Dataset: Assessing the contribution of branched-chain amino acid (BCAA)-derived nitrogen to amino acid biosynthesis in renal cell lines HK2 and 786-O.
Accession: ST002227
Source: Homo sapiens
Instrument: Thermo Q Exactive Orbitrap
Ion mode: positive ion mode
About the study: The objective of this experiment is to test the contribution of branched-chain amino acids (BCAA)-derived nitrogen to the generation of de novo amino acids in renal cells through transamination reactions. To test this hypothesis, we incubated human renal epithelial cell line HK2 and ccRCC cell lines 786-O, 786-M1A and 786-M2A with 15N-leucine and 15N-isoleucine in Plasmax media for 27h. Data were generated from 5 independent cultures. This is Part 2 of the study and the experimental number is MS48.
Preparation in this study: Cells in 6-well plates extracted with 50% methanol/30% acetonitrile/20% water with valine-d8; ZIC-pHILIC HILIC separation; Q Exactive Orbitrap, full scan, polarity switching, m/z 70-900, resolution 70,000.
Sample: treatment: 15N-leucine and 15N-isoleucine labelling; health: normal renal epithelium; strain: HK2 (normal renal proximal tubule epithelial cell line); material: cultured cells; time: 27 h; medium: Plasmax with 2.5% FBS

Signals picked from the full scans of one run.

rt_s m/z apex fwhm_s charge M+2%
396 198.861 1.2e5 9 - -
396 170.117 1.1e5 14 - -
396 225.123 9.9e4 10 - -
397 212.086 2.6e5 27 - -
397 204.122 2.4e5 6 - -
397 256.165 2.0e5 20 - -
397 200.007 1.7e5 27 - -
397 128.143 1.5e5 24 - -
397 215.093 1.5e5 30 - -
397 314.778 1.4e5 10 - -
397 308.090 1.3e5 16 - -
397 462.145 1.3e5 9 - -
397 146.081 1.3e5 9 - -
397 204.086 1.3e5 25 - -
397 212.064 1.2e5 22 - -
397 127.139 1.1e5 8 - -
397 256.820 1.1e5 14 - -
397 612.180 1.1e5 19 - -
397 129.127 9.7e4 10 - -
397 196.864 9.7e4 15 - -
397 254.993 9.0e4 10 - -
397 155.117 8.7e4 6 - -
397 151.032 8.5e4 18 - -
398 116.143 2.5e5 13 - -
398 158.081 1.7e5 19 - -
398 88.112 1.3e5 25 - -
398 185.128 1.3e5 15 - -
398 212.080 1.3e5 10 - -
398 614.481 1.3e5 22 - -
398 188.070 1.2e5 19 - -
398 419.314 8.9e4 10 - -
398 316.775 8.8e4 15 - -
398 203.052 8.7e4 15 - -
399 212.105 2.7e5 27 - -
399 313.175 2.0e5 39 - -
399 280.164 1.3e5 19 - -
399 242.157 1.1e5 11 - -
399 154.086 8.9e4 9 - -
399 173.091 8.8e4 14 - -
401 125.071 1.5e5 19 - -
401 306.253 1.1e5 15 - -
401 527.433 9.0e4 9 - -
402 383.216 1.1e5 19 - -
402 112.120 1.0e5 23 - -
402 215.022 1.0e5 24 - -
402 87.044 9.6e4 16 - -
402 220.169 8.7e4 9 - -
403 212.108 9.6e4 16 - -
403 290.001 9.6e4 5 - -
403 228.268 9.5e4 18 - -
404 114.127 2.3e5 15 - -
404 143.081 1.0e5 13 - -
404 344.226 9.5e4 8 - -
404 364.550 9.2e4 6 - -
406 714.025 2.9e5 48 - -
406 313.982 1.6e5 19 - -
406 451.007 9.2e4 19 - -
407 345.001 2.1e5 37 - -
408 128.070 1.2e5 21 - -
408 158.096 1.1e5 11 - -
408 223.096 1.0e5 16 - -
408 89.059 9.5e4 11 - -
408 127.086 8.7e4 19 - -
409 506.007 1.3e5 39 - -
409 556.440 1.2e5 27 - -
409 180.086 1.2e5 9 - -
411 204.122 1.6e5 6 - -
411 115.094 1.5e5 38 - -
411 139.015 9.7e4 27 - -
411 114.055 9.7e4 8 - -
411 346.998 9.3e4 11 - -
411 234.133 8.8e4 29 - -
412 162.130 4.7e5 5 - -
412 302.070 2.0e5 23 - -
412 502.013 1.7e5 28 - -
412 212.062 1.4e5 10 - -
412 540.445 1.3e5 28 - -
413 102.127 3.2e5 39 - -
413 504.011 2.1e5 25 - -
413 341.007 1.6e5 14 - -
413 600.465 1.1e5 9 - -
413 78.784 1.1e5 36 - -
413 155.046 9.5e4 9 - -
413 85.047 8.7e4 12 - -
415 716.022 5.7e5 52 - -
415 343.004 2.5e5 43 - -
415 101.107 9.5e4 15 - -
415 483.406 9.2e4 12 - -
416 102.091 6.5e5 13 - -
416 98.984 3.5e5 5 - -
416 162.094 2.0e5 8 - -
416 654.069 1.5e5 22 - -
416 341.043 1.1e5 20 - -
416 396.007 1.1e5 24 - -
416 713.562 1.0e5 12 - -
416 210.169 9.1e4 8 - -
417 507.043 1.5e5 22 - -
417 220.177 1.2e5 13 - -
417 234.039 9.5e4 8 - -
417 162.153 9.1e4 9 - -
417 722.046 8.5e4 25 - -
418 283.049 8.2e5 38 - -
418 162.167 6.1e5 5 - -
418 720.016 5.8e5 48 - -
418 162.053 4.2e5 6 - -
418 722.013 3.6e5 48 - -
418 232.042 1.4e5 24 - -
418 666.052 1.4e5 22 - -
418 611.182 1.4e5 15 - -
418 78.785 1.3e5 24 - -
418 554.554 1.3e5 9 - -
418 337.049 1.3e5 18 - -
420 611.052 3.1e5 26 - -
420 557.051 2.0e5 8 - -
420 549.062 1.5e5 15 - -
420 449.046 1.4e5 10 - -
420 548.062 1.2e5 14 - -
421 102.091 1.1e6 5 - -
421 180.159 1.4e5 30 - -
421 230.045 1.4e5 9 - -
422 723.049 3.8e5 41 - -
422 181.037 3.4e5 31 - -
422 397.043 2.7e5 26 - -
422 470.555 1.5e5 6 - -
422 439.381 1.2e5 18 - -
422 398.004 1.2e5 9 - -
424 556.052 6.1e5 23 - -
424 656.067 5.4e5 38 - -
424 608.056 3.8e5 23 - -
424 79.227 3.4e5 37 - -
424 498.055 2.2e5 14 - -
424 365.549 1.9e5 14 - -
424 417.553 1.8e5 15 - -
424 613.049 1.6e5 8 - -
424 538.161 1.5e5 15 - -
424 79.673 1.5e5 36 - -
424 502.049 1.5e5 11 - -
425 495.061 1.1e6 31 - -
425 658.063 1.0e6 26 - -
425 395.046 6.9e5 37 - -
425 603.064 6.9e5 31 1 -
425 389.055 6.2e5 31 - -
425 500.053 3.0e5 17 - -
425 79.005 2.7e5 34 - -
425 504.011 2.1e5 11 - -
425 79.671 1.2e5 37 - -
425 366.548 1.1e5 17 - -
426 553.056 1.1e6 20 - -
426 450.046 9.9e5 37 - -
426 287.043 8.9e5 38 - -
426 551.059 7.3e5 19 - -
426 79.229 3.9e5 36 - -
426 447.050 3.3e5 27 - -
426 289.040 3.3e5 33 - -
426 79.007 3.2e5 36 - -
426 79.451 3.1e5 36 - -
426 418.552 2.7e5 24 - -
426 419.551 2.6e5 10 - -
426 471.555 1.6e5 8 - -
427 177.043 1.1e6 31 - -
427 179.040 9.7e5 36 - -
427 662.058 8.7e5 24 - -
427 718.019 7.9e5 51 - -
427 609.055 7.9e5 26 - -
427 550.061 7.5e5 24 - -
427 162.170 5.9e5 5 - -
427 555.053 5.7e5 18 - -
427 505.046 5.0e5 31 - -
427 445.053 4.1e5 13 - -
427 664.055 3.8e5 32 - -
427 344.041 3.3e5 28 - -
427 472.554 2.5e5 11 - -
427 601.067 2.5e5 17 - -
427 724.010 2.1e5 20 - -
429 452.043 2.8e5 30 - -
429 79.449 2.3e5 36 - -
429 420.549 2.2e5 11 - -
429 392.050 1.0e5 13 - -
430 339.047 3.4e5 13 - -
430 610.181 2.6e5 133 - -
430 443.056 1.1e5 13 - -
431 144.065 1.7e5 20 - -
432 156.983 3.0e5 54 - -
434 103.039 5.5e5 28 - -
434 98.984 4.0e5 19 - -
434 157.097 2.4e5 46 - -
435 119.049 9.9e5 10 - -
435 223.107 5.2e5 9 - -
435 140.010 2.8e5 8 - -
435 91.054 2.3e5 6 - -
435 174.991 2.1e5 123 - -
435 121.064 1.1e5 9 - -
436 147.044 8.4e5 11 - -
436 261.089 5.0e5 7 - -
436 256.164 2.6e5 13 - -
436 80.947 2.2e5 9 - -
437 203.052 3.5e5 6 - -
437 226.044 3.4e5 6 - -
437 316.283 3.1e5 118 - -
437 139.017 2.9e5 5 - -
